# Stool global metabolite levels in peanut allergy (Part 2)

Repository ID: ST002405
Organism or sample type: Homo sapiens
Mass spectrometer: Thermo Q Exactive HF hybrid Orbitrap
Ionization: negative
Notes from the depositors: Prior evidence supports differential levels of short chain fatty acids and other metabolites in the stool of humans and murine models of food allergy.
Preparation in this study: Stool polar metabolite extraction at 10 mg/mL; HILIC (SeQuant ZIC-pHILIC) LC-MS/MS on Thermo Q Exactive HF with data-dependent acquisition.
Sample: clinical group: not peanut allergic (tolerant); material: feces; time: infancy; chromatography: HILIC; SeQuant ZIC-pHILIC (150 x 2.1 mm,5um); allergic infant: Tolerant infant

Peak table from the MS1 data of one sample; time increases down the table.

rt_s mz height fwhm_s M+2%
320 77.7725 3.5e4 16 -
321 143.1067 1.7e5 16 -
321 106.0400 1.7e5 5 -
323 111.0188 1.8e5 16 -
323 175.0968 1.2e5 11 -
323 332.1824 9.9e4 5 -
323 123.0270 9.2e4 10 -
323 86.3614 6.4e4 12 -
323 123.9008 4.0e4 29 -
323 85.0144 3.6e4 10 -
324 261.0879 1.9e5 27 -
324 187.0370 8.7e4 7 -
324 227.2011 8.5e4 7 -
324 251.1119 8.0e4 18 -
324 107.8772 7.6e4 10 -
324 140.9774 7.4e4 12 -
324 77.7968 7.2e4 6 -
324 77.9429 7.1e4 6 -
324 77.8295 4.4e4 11 -
324 77.8225 3.9e4 15 -
325 345.2281 2.2e5 16 -
325 133.9908 2.0e5 9 -
325 119.0494 1.4e5 19 -
325 133.0499 1.3e5 14 -
325 232.1186 9.9e4 11 -
325 90.9702 8.6e4 8 -
325 151.0508 7.5e4 7 -
325 202.0716 7.2e4 14 -
325 241.1076 7.2e4 10 -
325 107.8756 3.7e4 12 -
325 77.8058 3.5e4 11 -
326 165.0174 2.5e5 10 -
326 157.1229 1.4e5 37 -
326 113.0348 1.3e5 22 -
326 184.0609 1.0e5 12 -
326 131.0707 9.7e4 23 -
326 119.0703 8.7e4 11 -
326 490.2303 7.5e4 10 -
326 399.1882 7.1e4 52 -
326 138.0552 6.5e4 17 -
326 193.0532 6.5e4 24 -
326 169.0977 6.2e4 5 -
326 88.0391 6.0e4 14 -
328 262.0700 8.9e4 10 -
328 145.0496 7.9e4 7 -
329 143.1070 1.3e5 18 -
329 207.0502 9.5e4 11 -
329 143.0339 9.1e4 8 -
329 139.0502 6.6e4 5 -
329 329.1823 5.0e4 5 -
329 277.1081 4.3e4 17 -
330 178.0464 8.5e4 16 -
330 213.0763 8.0e4 15 -
330 217.1075 7.9e4 28 -
330 166.9566 7.5e4 12 -
330 301.1657 6.9e4 10 -
330 167.0345 6.7e4 13 -
330 251.1033 6.7e4 11 -
330 171.1017 5.5e4 10 -
330 233.1540 5.0e4 7 -
330 156.0655 5.0e4 11 -
330 155.0341 4.8e4 21 -
330 173.0809 4.6e4 10 -
330 77.7728 3.7e4 9 -
330 225.0762 3.7e4 5 -
330 141.0298 3.6e4 11 -
331 238.0717 1.2e5 24 -
331 179.0370 1.1e5 9 -
331 187.0605 8.9e4 18 -
331 298.1332 8.6e4 26 -
331 317.0860 8.5e4 10 -
331 114.9354 6.4e4 6 -
331 119.0706 6.3e4 13 -
331 145.0500 6.0e4 6 -
331 96.9685 5.8e4 32 -
331 102.0552 5.2e4 20 -
331 332.1835 5.0e4 12 -
331 257.0665 4.8e4 11 -
331 215.0922 4.5e4 4 -
331 80.9640 4.2e4 40 -
331 249.0976 4.0e4 13 -
331 383.2435 3.8e4 15 -
331 90.0266 3.6e4 5 -
331 267.0875 3.6e4 9 -
333 161.0086 7.2e4 5 -
333 643.1720 5.8e4 23 -
333 175.0240 4.9e4 9 -
333 116.0707 4.7e4 13 -
333 210.1256 4.0e4 18 -
333 243.1229 4.0e4 13 -
333 201.1128 3.7e4 10 -
334 167.0204 5.2e4 6 -
334 119.0342 3.5e4 14 -
335 172.1100 8.6e4 5 -
335 92.0204 4.8e4 46 -
335 190.0504 4.3e4 18 -
335 157.0863 3.9e4 14 -
335 135.0114 3.7e4 5 -
335 124.0008 3.5e4 9 -
335 128.0792 3.4e4 10 -
